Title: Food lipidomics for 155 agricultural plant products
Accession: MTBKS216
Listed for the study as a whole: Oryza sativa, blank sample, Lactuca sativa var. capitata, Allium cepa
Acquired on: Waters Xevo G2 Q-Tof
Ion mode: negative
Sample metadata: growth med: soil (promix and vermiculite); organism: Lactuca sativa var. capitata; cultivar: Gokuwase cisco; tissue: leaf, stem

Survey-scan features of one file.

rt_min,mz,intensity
5.88,735.547,5.1e2
5.88,848.634,3.3e2
5.88,868.621,2.2e2
5.88,693.439,2.0e2
5.89,811.639,2.3e2
5.89,755.628,2.2e2
5.89,981.726,2.1e2
5.89,890.678,1.7e2
5.90,753.648,3.6e2
5.90,902.689,2.6e2
5.90,786.604,1.9e2
5.91,703.602,5.8e2
5.91,793.603,4.9e2
5.91,912.680,4.2e2
5.92,736.652,5.0e2
5.92,792.603,3.8e2
5.92,951.519,1.6e2
5.93,938.536,5.5e2
5.93,733.602,3.0e2
5.93,804.642,2.4e2
5.93,322.711,2.2e2
5.93,922.682,2.1e2
5.94,926.680,3.1e2
5.94,910.682,2.9e2
5.96,876.638,6.6e2
5.96,897.673,4.5e2
5.97,913.670,6.2e2
5.97,650.509,4.8e2
5.97,902.659,2.7e2
5.97,735.541,2.6e2
5.98,144.878,3.1e2
5.98,911.679,2.9e2
6.00,984.729,4.9e2
6.00,671.465,4.4e2
6.00,651.499,4.3e2
6.01,924.602,6.4e2
6.01,910.695,5.9e2
6.01,835.620,4.0e2
6.01,889.642,2.9e2
6.01,862.644,1.7e2
